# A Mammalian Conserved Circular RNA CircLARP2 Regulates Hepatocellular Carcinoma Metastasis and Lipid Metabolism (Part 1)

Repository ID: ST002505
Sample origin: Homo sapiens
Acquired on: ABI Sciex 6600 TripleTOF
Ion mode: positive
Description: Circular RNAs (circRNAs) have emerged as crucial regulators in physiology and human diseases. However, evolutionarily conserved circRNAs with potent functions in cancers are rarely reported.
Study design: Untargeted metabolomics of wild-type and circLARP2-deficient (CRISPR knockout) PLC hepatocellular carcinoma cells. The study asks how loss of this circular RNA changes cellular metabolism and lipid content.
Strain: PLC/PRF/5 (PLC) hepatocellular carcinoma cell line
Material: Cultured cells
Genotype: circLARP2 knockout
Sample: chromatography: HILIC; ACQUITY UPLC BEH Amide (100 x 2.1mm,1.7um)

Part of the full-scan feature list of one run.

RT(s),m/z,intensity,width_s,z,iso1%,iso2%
1067,615.5692,4.4e6,7,-,-,-
1067,924.8343,3.8e6,9,1,74,-
1067,547.4708,2.8e6,12,-,-,-
1067,994.8773,2.4e6,6,-,-,-
1067,950.8524,2.2e6,4,-,-,-
1067,912.8358,2.6e7,13,1,57,-
1067,887.8238,1.6e7,6,-,-,-
1067,613.5545,1.1e7,6,1,52,-
1067,381.3505,5.8e6,5,-,-,-
1067,663.6056,5.2e6,3,-,-,-
1067,870.8623,4.0e6,4,-,-,-
1067,697.6673,3.3e6,8,-,-,-
1067,699.6042,2.8e6,3,-,-,-
1068,551.5385,7.2e6,11,-,-,-
1068,367.3350,3.8e6,12,-,-,-
1068,591.5697,1.2e7,3,1,55,-
1068,869.7943,5.0e6,6,-,-,-
1068,951.7755,3.8e6,4,-,-,-
1069,247.2415,2.2e7,7,1,18,-
1069,205.1947,7.6e6,7,-,-,-
1069,207.2102,4.4e6,6,-,-,-
1069,229.1946,2.6e7,7,1,24,-
1069,273.2571,2.4e7,7,1,23,-
1069,1302.2056,1.4e7,5,1,104,61
1069,651.6059,1.1e7,6,1,58,-
1069,737.6941,8.6e6,5,1,64,-
1069,285.2570,8.5e6,7,-,-,-
1069,255.2102,7.4e6,6,-,-,-
1069,925.7613,6.5e6,8,1,51,-
1069,271.2415,5.6e6,7,-,-,-
1069,231.2102,4.4e6,5,-,-,-
1069,386.3777,3.3e6,5,-,-,-
1070,203.1791,2.2e7,7,1,21,-
1070,233.2259,2.2e7,6,1,20,-
1070,201.1634,2.1e7,6,1,16,-
1070,313.2881,1.8e7,5,1,25,-
1070,217.1947,1.7e7,7,1,16,-
1070,261.2572,1.1e7,7,1,28,-
1070,299.2727,8.2e6,6,-,-,-
1070,221.2258,6.9e6,6,-,-,-
1070,327.3040,6.4e6,7,-,-,-
1070,914.8272,6.2e6,4,-,-,-
1070,831.7783,4.2e6,7,-,-,-
1070,241.1944,4.2e6,5,-,-,-
1070,1045.9660,3.0e6,6,-,-,-
1070,275.2728,2.8e6,5,-,-,-
1071,575.5387,1.7e7,7,1,33,-
1071,219.2103,1.7e7,6,-,-,-
1071,1345.2499,1.6e7,5,1,91,52
1071,1267.2018,1.4e7,4,1,92,36
1071,642.6172,1.2e7,5,1,51,-
1071,245.2259,1.1e7,7,1,27,-
1071,1276.1890,8.3e6,5,1,84,-
1071,660.5987,6.5e6,7,-,-,-
1071,235.2415,5.7e6,7,-,-,-
1071,640.5738,5.1e6,7,-,-,-
1071,685.6101,2.4e6,7,-,-,-
1072,694.6485,2.3e7,7,1,62,-
1072,922.8283,5.7e6,6,-,-,-
1072,341.3044,2.9e6,6,-,-,-
1072,796.7733,5.6e6,6,-,-,-
1072,921.8235,5.5e6,5,-,-,-
1073,908.8488,2.6e7,7,1,26,-
1073,848.8054,2.1e7,8,1,64,26
1073,523.5073,1.9e7,7,1,45,-
1073,960.8854,1.5e7,10,-,-,-
1073,639.5699,8.3e6,8,-,-,-
1073,634.5814,7.8e6,8,-,-,-
1073,988.9229,7.6e6,9,1,77,-
1073,895.8069,5.4e6,13,1,66,-
1074,938.8512,2.0e7,11,1,74,-
1074,720.6639,1.5e7,5,1,58,-
1074,857.7543,1.1e7,5,1,49,-
1074,962.9065,7.6e6,7,1,60,-
1074,699.6032,5.7e6,5,-,-,-
1074,899.7456,5.6e6,7,1,58,-
1074,651.5332,4.4e6,8,-,-,-
1074,805.7613,4.1e6,8,-,-,-
1074,926.7631,3.9e6,3,-,-,-
1074,1014.9396,3.7e6,10,1,76,-
1074,217.8418,3.0e6,5,-,-,-
1074,827.7444,2.5e6,3,-,-,-
1074,266.2838,5.9e6,3,-,-,-
1075,808.7734,2.2e7,4,1,56,-
1075,865.7607,1.9e7,3,1,46,-
1075,839.7455,1.9e7,3,1,55,-
1075,240.2680,1.8e7,4,-,-,-
1075,751.6348,1.7e7,3,1,43,-
1075,874.8219,1.2e7,15,1,57,-
1075,961.8182,1.2e7,4,-,-,-
1075,1308.2363,1.1e7,4,1,47,-
1075,1334.2526,1.1e7,4,1,47,-
1075,1333.2476,6.9e6,4,-,-,-
1075,891.7761,6.7e6,2,-,-,-
1075,683.5957,5.5e6,6,-,-,-
1075,725.6191,5.4e6,3,-,-,-
1075,562.5265,3.7e6,10,-,-,-
1075,951.7748,3.7e6,3,-,-,-
1075,927.8516,3.6e6,8,-,-,-
1075,987.8346,3.5e6,4,-,-,-
1076,301.2883,9.7e6,4,-,-,-
1076,1307.2332,8.4e6,3,-,-,-
1076,601.5539,4.2e6,5,-,-,-
1076,1008.8929,1.6e7,6,1,83,56
1076,687.6027,7.2e6,6,-,-,-
1076,777.6497,6.5e6,3,1,63,-
1076,900.8367,5.6e6,10,1,74,-
1076,1033.9649,4.8e6,6,1,69,-
1076,1032.8928,2.8e6,3,-,-,-
1076,952.8672,2.8e6,8,-,-,-
1076,1002.9387,2.6e6,5,-,-,-
1077,772.6952,2.6e7,4,1,56,16
1077,972.8890,2.3e7,5,1,51,-
1077,923.8010,1.8e7,5,1,54,18
1077,949.8168,1.1e7,4,1,65,-
1077,1034.9088,1.1e7,6,1,76,-
1077,682.6487,9.2e6,7,1,51,-
1077,665.5861,3.0e6,4,-,-,-
1077,939.7763,2.4e6,2,-,-,-
1077,593.5490,2.4e7,8,1,41,16
1077,617.5848,2.1e7,7,1,48,-
1077,871.8104,1.5e7,7,1,74,28
1077,897.7845,1.5e7,5,1,46,14
1077,964.8672,1.4e7,8,1,54,-
1077,565.5184,1.3e7,7,1,44,-
1077,893.7908,1.2e7,9,1,57,-
1077,655.5645,7.3e6,9,-,-,-
1077,932.9007,6.4e6,2,-,-,-
1077,1060.9244,5.0e6,9,-,-,-
1077,926.8518,4.5e6,4,-,-,-
1077,307.2989,3.7e6,3,-,-,-
1078,617.5492,2.3e7,8,1,48,-
1078,916.8683,1.6e7,9,-,-,-
1078,803.6660,6.1e6,6,-,-,-
1078,671.5967,3.7e6,5,-,-,-
1078,649.5896,3.0e6,7,-,-,-
1078,1712.5711,2.6e6,3,-,-,-
1079,906.8838,9.4e6,4,1,70,-
1079,921.9042,6.1e6,6,-,-,-
1079,946.9144,5.2e6,4,1,58,-
1079,1707.6085,4.2e6,5,1,167,-
1079,1348.2668,3.6e6,9,-,-,-
1079,869.8247,2.6e6,5,-,-,-
1079,535.5075,2.0e7,8,1,36,-
1079,1655.5789,1.7e7,4,1,117,72
1079,1681.5923,1.6e7,4,1,106,79
1079,1629.5611,1.1e7,3,1,88,68
1079,858.7377,6.1e6,6,-,-,-
1079,962.8533,4.9e6,8,-,-,-
1079,656.5681,3.9e6,10,-,-,-
1079,1061.9283,3.6e6,14,-,-,-
1080,616.5734,1.1e7,8,-,-,-
1080,509.4921,1.0e7,7,-,-,-
1080,523.4712,8.0e6,10,-,-,-
1080,1660.5316,7.6e6,5,1,111,53
1080,1686.5495,5.3e6,5,1,132,71
1080,894.8812,4.1e6,5,1,53,-
1080,217.8446,2.6e6,13,-,-,-
1080,643.5991,2.3e6,7,-,-,-
1081,920.8987,9.3e6,6,-,-,-
1081,997.8963,5.3e6,5,1,60,-
1081,804.6708,3.6e6,5,-,-,-
1081,1634.5152,3.4e6,4,1,123,-
1081,695.5747,1.2e7,5,1,66,19
1081,994.8564,9.9e6,4,1,67,-
1081,857.7336,8.1e6,6,-,-,-
1081,679.5641,4.2e6,12,1,47,-
1081,996.8930,4.2e6,7,-,-,-
1081,681.5796,4.0e6,10,-,-,-
1082,615.5699,2.3e7,8,-,-,-
1082,643.5645,5.1e6,10,-,-,-
1082,619.5942,2.9e6,9,-,-,-
1082,217.1067,2.8e6,193,-,-,-
1082,926.8519,2.5e6,3,-,-,-
1083,641.5851,7.0e6,5,-,-,-
1083,919.8059,3.6e6,10,-,-,-
1083,687.6270,2.2e7,6,1,48,13
1083,940.8679,1.5e7,11,-,-,-
1083,979.8064,8.4e6,4,1,75,-
1083,1042.9712,8.1e6,5,1,82,30
1083,1003.9437,8.0e6,5,-,-,-
1083,897.8256,6.1e6,5,1,64,-
1083,274.2735,4.2e6,194,-,-,-
1083,882.7940,3.9e6,7,-,-,-
1083,713.6424,3.4e6,3,-,-,-
1083,943.8833,3.3e6,3,-,-,-
1083,761.5864,2.2e6,9,-,-,-
1084,1016.9543,1.1e7,5,1,85,-
1084,989.8519,9.5e6,5,1,94,-
1084,1028.9567,6.7e6,5,1,65,-
1084,923.8394,3.1e6,9,-,-,-
1084,520.5081,2.4e6,194,-,-,-
1085,1012.9229,2.2e7,6,1,60,-
1085,966.8848,1.2e7,6,1,63,47
1085,904.8690,1.0e7,5,1,55,-
1085,953.7911,9.9e6,7,1,54,34
1085,990.9371,7.7e6,5,1,74,-
1085,341.3044,1.9e6,13,-,-,-
1085,833.7932,1.1e7,7,-,-,-
1085,1002.9404,1.1e7,5,-,-,-
1085,941.8703,1.0e7,11,-,-,-
1085,859.8095,7.2e6,6,-,-,-
1085,881.7921,6.4e6,8,-,-,-
1085,927.7753,5.6e6,6,1,56,-
1085,829.7598,3.5e6,9,-,-,-
1085,606.5834,2.2e6,11,-,-,-
1085,885.8266,2.0e6,4,-,-,-
1086,1010.9088,1.8e7,8,1,87,-
1086,855.7756,9.9e6,8,1,76,23
1086,976.9224,5.9e6,6,1,81,-
1086,807.7790,3.0e6,8,-,-,-
1087,1401.3104,2.6e7,4,1,112,56
1087,824.8046,2.5e7,6,1,53,15
1087,902.8548,2.1e7,5,1,57,-
1087,885.7851,1.1e7,5,1,81,-
1087,549.5232,6.6e6,6,-,-,-
1087,636.5930,5.8e6,5,-,-,-
1087,563.5016,5.6e6,7,1,47,-
1087,523.5075,4.3e6,6,-,-,-
1087,667.6011,4.1e6,5,-,-,-
1087,632.6322,3.7e6,6,-,-,-
1087,808.7806,3.4e6,6,-,-,-
1087,924.8432,3.3e6,6,-,-,-
1087,537.4866,3.1e6,6,-,-,-
1087,964.9193,2.4e6,6,-,-,-
1087,547.4709,2.3e6,3,-,-,-
1087,575.5394,1.7e6,8,-,-,-
1088,1359.2717,4.8e6,4,1,66,-
1088,235.2414,3.3e6,5,-,-,-
1088,929.8694,3.1e6,11,-,-,-
1088,1347.2635,3.1e6,6,1,115,-
1088,644.5681,2.6e6,4,-,-,-
1088,1380.2470,8.2e6,5,1,110,55
1088,697.5912,4.4e6,6,-,-,-
1088,1073.9972,3.7e6,4,1,97,-
1088,271.2414,3.0e6,5,-,-,-
1088,623.5735,1.9e6,3,-,-,-
1088,691.6374,1.7e6,5,-,-,-
1089,257.2258,2.5e7,5,1,21,-
1089,287.2726,2.1e7,5,1,23,-
1089,215.1790,1.9e7,5,1,19,-
1089,259.2415,1.8e7,5,1,19,-
1089,229.1946,1.4e7,5,-,-,-
1089,727.6346,1.4e7,5,1,58,16
1089,273.2570,1.3e7,5,1,20,-
1089,247.2415,1.3e7,5,1,17,-
1089,201.1633,1.1e7,5,-,-,-
1089,203.1791,1.0e7,5,1,20,-
1089,671.5743,8.9e6,5,1,61,18
1089,217.1947,8.9e6,5,-,-,-
1089,893.7915,8.6e6,5,-,-,-
1089,219.2101,8.0e6,5,-,-,-
1089,313.2881,8.0e6,5,1,28,-
1089,245.2258,5.8e6,5,-,-,-
1089,679.6372,5.4e6,4,-,-,-
1089,268.2993,5.4e6,4,-,-,-
1089,760.5835,5.0e6,68,-,-,-
1089,255.2101,4.9e6,5,-,-,-
1089,327.3040,4.9e6,5,-,-,-
1089,997.8762,4.7e6,4,-,-,-
1089,240.2679,4.0e6,5,-,-,-
1089,698.5942,3.6e6,4,-,-,-
1089,221.2258,3.3e6,4,-,-,-
1089,705.6530,3.1e6,5,-,-,-
1089,629.5850,3.0e6,8,-,-,-
1089,992.8972,3.0e6,11,1,88,-
1089,207.2101,2.6e6,5,-,-,-
1089,234.2292,2.4e6,2,-,-,-
1089,231.2102,1.8e6,4,-,-,-
1089,261.2571,6.2e6,6,-,-,-
1089,970.8560,6.0e6,5,1,73,-
1089,1332.2512,5.2e6,3,1,95,-
1089,285.2569,4.8e6,5,-,-,-
1089,205.1947,3.9e6,5,-,-,-
1089,664.4560,3.0e6,176,-,-,-
1089,717.5937,2.2e6,3,-,-,-
1089,590.5203,2.1e6,7,-,-,-
1089,1035.9131,1.8e6,3,-,-,-
1089,217.8398,1.8e6,10,-,-,-
1090,670.6482,1.2e7,4,1,49,-
1090,1036.9237,9.1e6,7,1,53,-
1090,1354.2340,8.3e6,4,1,92,55
1090,737.6946,4.4e6,5,1,67,-
1090,1427.3253,4.2e6,5,1,111,70
1090,1022.8896,3.9e6,5,-,-,-
1090,996.8738,3.8e6,7,-,-,-
1090,731.6679,2.5e6,5,-,-,-
1090,419.3150,1.7e6,24,-,-,-
1090,1323.2633,2.2e7,4,1,99,50
1090,753.6505,1.6e7,4,1,74,21
1090,894.8442,1.6e7,5,1,67,21
1090,977.8486,8.0e6,4,1,62,-
1090,1062.9403,5.5e6,9,1,72,-
1090,367.3350,5.0e6,9,-,-,-
1090,301.2883,2.8e6,10,-,-,-
1090,683.5951,2.3e6,13,-,-,-
1090,842.7629,2.3e6,2,-,-,-
1091,998.9096,2.0e7,6,1,74,-
1091,673.6120,1.7e7,5,1,39,27
1091,774.7105,1.7e7,4,1,67,18
1091,647.5966,1.6e7,5,1,51,-
1091,1000.9211,1.5e7,5,1,66,-
1091,951.8330,1.2e7,4,1,59,21
1091,925.8169,7.3e6,4,1,65,-
1091,779.6659,7.2e6,4,1,60,-
1091,621.5808,6.7e6,5,1,49,-
1091,589.5180,4.4e6,9,-,-,-
1091,1328.2184,4.3e6,3,1,113,56
1091,928.8673,4.2e6,14,-,-,-
1091,1306.2375,3.8e6,3,1,87,-
1091,852.7943,2.6e6,13,-,-,-
1091,723.6060,2.5e6,3,-,-,-
1091,967.8074,2.1e6,2,-,-,-
1092,800.7260,2.1e7,5,1,55,23
1092,643.6008,1.6e7,6,1,42,-
1092,942.8828,1.2e7,15,-,-,-
1092,619.5641,9.1e6,7,1,43,-
1092,383.3664,8.8e6,5,-,-,-
1092,921.8219,8.7e6,6,-,-,-
1092,645.5807,5.2e6,7,1,65,-
1092,1024.9221,2.9e6,6,1,72,-
1092,961.9379,2.4e6,3,-,-,-
1092,594.5529,2.2e6,13,-,-,-
1092,367.3214,1.8e6,5,-,-,-
1092,885.7652,9.2e6,5,1,56,34
1092,922.8247,8.3e6,5,-,-,-
1092,934.9187,8.3e6,3,1,64,-
1092,805.6819,7.0e6,4,1,60,-
1092,269.2105,2.7e6,24,-,-,-
1092,1026.9371,2.5e6,5,-,-,-
1092,975.9554,2.3e6,3,-,-,-
1092,536.5108,2.2e6,7,-,-,-
1093,899.8411,9.1e6,5,1,68,31
1093,675.6277,2.8e6,4,-,-,-
1093,912.7843,2.7e6,5,-,-,-
1094,821.7941,2.0e7,5,1,54,19
1094,944.8986,1.6e7,6,1,75,-
1094,948.9323,8.8e6,5,1,80,-
1094,1711.6399,5.4e6,4,1,153,74
1094,1716.5979,4.6e6,4,1,126,76
1094,1685.6230,3.7e6,3,1,144,-
1094,859.7499,3.2e6,5,1,65,-
1094,384.3698,2.8e6,6,-,-,-
1094,1737.6536,2.6e6,3,1,147,-
1094,1742.6134,2.5e6,4,-,-,-
1094,509.4919,2.3e6,4,-,-,-
1094,621.5579,1.9e7,5,1,48,-
1094,826.7417,1.7e7,4,1,71,25
1094,943.8850,8.5e6,14,-,-,-
1094,645.6142,5.8e6,7,-,-,-
1094,922.9142,3.6e6,6,1,55,-
1094,1690.5790,3.4e6,3,1,127,-
1094,908.8984,3.2e6,4,-,-,-
1094,970.9112,2.6e6,5,1,64,-
1094,647.4573,1.7e6,32,-,-,-
1095,831.6973,3.2e6,5,-,-,-
1095,695.5752,3.1e6,3,-,-,-
1095,832.7001,3.0e6,4,-,-,-
1096,713.6425,1.6e7,6,1,50,-
1096,1017.8826,7.6e6,8,1,63,29
1096,1007.8376,7.0e6,6,1,71,40
1096,710.6800,3.1e6,6,-,-,-
1096,256.2630,2.4e6,189,-,-,-
1097,1040.9540,1.1e7,7,1,90,-
1097,715.6599,9.5e6,6,1,42,-
1097,1071.0023,7.4e6,6,1,93,33
1097,969.8897,5.9e6,5,1,63,-
1097,595.5437,5.7e6,5,1,44,-
1097,647.5728,5.5e6,5,1,50,-
1097,1056.9859,5.0e6,6,1,84,-
1098,1030.9704,1.1e7,7,1,52,-
1098,1018.9686,6.8e6,6,1,64,-
1098,887.8401,1.8e6,5,-,-,-
1098,904.8708,1.7e7,6,1,68,-
1098,981.8221,1.1e7,6,1,85,29
1098,1044.9860,1.1e7,6,1,77,33
1098,523.4713,7.2e6,6,-,-,-
1098,391.2836,1.9e6,180,-,-,-
1098,602.5213,1.5e6,10,-,-,-
1099,549.4867,2.1e7,5,1,35,-
1099,607.5636,2.0e7,6,1,42,10
1099,575.5023,1.7e7,6,1,45,-
1099,551.5384,1.4e7,6,1,42,-
1099,1038.9400,1.2e7,7,1,75,-
1099,906.8862,1.1e7,6,1,58,-
1099,577.5540,1.0e7,6,-,-,-
1099,631.6005,9.9e6,6,1,46,22
1099,930.8880,8.9e6,6,1,62,-
1099,955.8078,7.1e6,4,1,56,32
1099,994.9163,3.5e6,8,1,90,-
1099,899.7821,2.0e6,6,-,-,-
1099,1090.9723,1.9e6,7,-,-,-
1100,852.8361,1.0e7,7,1,64,17
1100,883.8071,1.0e7,6,1,62,29
1100,913.8172,9.5e6,4,1,72,-
1100,1004.9498,5.8e6,9,1,67,-
1100,673.5884,4.6e6,7,1,56,-
1100,861.8250,4.4e6,7,-,-,-
1100,909.8236,3.9e6,5,1,61,-
1100,725.6212,3.1e6,4,1,46,-
